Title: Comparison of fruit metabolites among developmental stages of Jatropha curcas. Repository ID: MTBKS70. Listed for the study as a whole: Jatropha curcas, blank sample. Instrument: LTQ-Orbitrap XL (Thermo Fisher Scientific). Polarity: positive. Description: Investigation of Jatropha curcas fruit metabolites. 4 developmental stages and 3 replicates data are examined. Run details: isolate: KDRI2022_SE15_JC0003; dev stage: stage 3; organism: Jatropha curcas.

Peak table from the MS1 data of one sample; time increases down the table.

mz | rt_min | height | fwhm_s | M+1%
288.253 | 41.45 | 6.1e4 | 15 | 18
553.277 | 41.45 | 4.7e4 | 11 | 32
310.235 | 41.45 | 3.0e4 | 13 | -
497.311 | 41.48 | 3.4e4 | 13 | 33
544.264 | 41.54 | 3.0e4 | 19 | -
315.193 | 41.61 | 3.4e4 | 11 | -
518.324 | 41.67 | 3.0e5 | 18 | 29
170.096 | 41.67 | 1.1e5 | 26 | 16
235.186 | 41.67 | 7.9e4 | 87 | -
378.044 | 41.67 | 3.6e4 | 71 | -
171.149 | 41.70 | 1.7e5 | 166 | -
579.283 | 41.70 | 7.8e4 | 13 | 30
596.310 | 41.70 | 6.7e4 | 13 | 37
487.297 | 41.76 | 7.9e4 | 35 | 30
504.324 | 41.82 | 4.9e4 | 35 | 39
553.425 | 41.82 | 4.0e4 | 7 | -
518.339 | 41.85 | 4.7e4 | 28 | 30
381.243 | 41.88 | 5.6e4 | 32 | 22
341.251 | 41.98 | 9.0e4 | 37 | 21
235.175 | 42.04 | 7.6e4 | 73 | -
492.308 | 42.10 | 9.1e4 | 15 | 28
447.251 | 42.16 | 3.4e4 | 32 | -
235.176 | 42.22 | 7.9e4 | 47 | -
235.185 | 42.26 | 1.1e5 | 38 | -
293.211 | 42.29 | 1.1e5 | 13 | 19
275.200 | 42.29 | 4.8e4 | 11 | -
494.324 | 42.32 | 4.3e4 | 19 | 25
502.314 | 42.35 | 1.3e5 | 34 | 25
969.568 | 42.42 | 7.3e4 | 27 | 58
449.266 | 42.45 | 1.2e5 | 34 | 28
423.274 | 42.45 | 5.5e4 | 13 | -
991.550 | 42.45 | 4.7e4 | 25 | -
458.311 | 42.45 | 4.2e4 | 10 | -
507.269 | 42.48 | 3.0e5 | 38 | 23
523.243 | 42.48 | 8.5e4 | 38 | 26
1052.555 | 42.51 | 6.3e4 | 36 | 111
1093.561 | 42.54 | 4.3e4 | 32 | 62
503.277 | 42.73 | 3.6e4 | 41 | 33
235.175 | 42.86 | 8.6e4 | 37 | -
325.237 | 42.86 | 4.7e4 | 11 | -
337.274 | 42.92 | 1.5e5 | 21 | 20
614.330 | 42.92 | 1.4e5 | 19 | 29
619.285 | 42.92 | 1.3e5 | 19 | 29
635.259 | 42.92 | 3.8e4 | 21 | 28
579.293 | 42.95 | 1.9e5 | 19 | 31
378.044 | 42.95 | 3.3e4 | 43 | -
423.274 | 43.08 | 4.6e4 | 21 | 24
513.306 | 43.11 | 4.0e4 | 13 | 26
415.448 | 43.20 | 5.0e4 | 19 | -
171.149 | 43.39 | 1.6e5 | 36 | -
751.548 | 43.39 | 5.1e4 | 215 | -
393.240 | 43.42 | 2.5e5 | 49 | 21
449.287 | 43.42 | 4.0e4 | 11 | 24
411.250 | 43.42 | 4.0e4 | 41 | -
409.295 | 43.42 | 3.8e4 | 11 | -
534.363 | 43.45 | 5.8e4 | 13 | -
499.326 | 43.45 | 4.3e4 | 13 | -
812.617 | 43.48 | 4.4e4 | 331 | -
428.277 | 43.48 | 4.3e4 | 50 | -
539.319 | 43.48 | 4.3e4 | 13 | 30
315.193 | 43.51 | 1.4e5 | 11 | 16
275.200 | 43.54 | 1.2e5 | 11 | 16
347.219 | 43.67 | 4.4e4 | 13 | -
235.175 | 43.70 | 6.9e4 | 43 | -
235.185 | 43.73 | 8.4e4 | 24 | -
235.171 | 43.76 | 3.1e4 | 47 | -
171.149 | 43.79 | 1.5e5 | 199 | -
423.274 | 43.79 | 4.4e4 | 19 | -
768.575 | 43.82 | 3.9e4 | 221 | -
506.324 | 43.95 | 1.9e5 | 17 | 30
378.045 | 43.95 | 3.2e4 | 62 | -
545.944 | 44.01 | 1.6e5 | 765 | -
279.232 | 44.04 | 1.2e5 | 13 | 18
758.570 | 44.07 | 4.3e4 | 558 | -
535.604 | 44.10 | 3.4e4 | 15 | -
327.078 | 44.17 | 6.2e4 | 13 | 17
821.406 | 44.17 | 5.5e4 | 225 | -
819.916 | 44.23 | 3.7e4 | 37 | -
454.293 | 44.26 | 2.6e5 | 17 | 23
235.185 | 44.26 | 1.1e5 | 37 | 20
235.175 | 44.26 | 1.1e5 | 19 | -
295.227 | 44.32 | 3.9e4 | 15 | -
541.615 | 44.35 | 1.5e5 | 571 | -
321.242 | 44.35 | 9.5e4 | 11 | 25
689.512 | 44.35 | 3.3e4 | 332 | -
480.308 | 44.44 | 4.6e4 | 17 | 25
244.191 | 44.63 | 7.7e4 | 63 | 14
235.175 | 44.72 | 6.4e4 | 22 | -
579.535 | 44.75 | 5.5e4 | 360 | -
551.503 | 44.82 | 5.6e4 | 400 | -
573.488 | 44.82 | 4.0e4 | 273 | -
821.907 | 44.88 | 5.7e4 | 125 | -
745.502 | 44.88 | 4.9e4 | 284 | -
423.310 | 44.91 | 2.2e5 | 15 | 30
463.303 | 44.94 | 8.1e4 | 17 | -
277.216 | 45.00 | 4.1e4 | 13 | 18
1070.584 | 45.15 | 5.6e4 | 19 | -
415.699 | 45.15 | 3.1e4 | 9 | -
546.278 | 45.18 | 1.3e5 | 604 | -
542.322 | 45.24 | 1.7e5 | 30 | 28
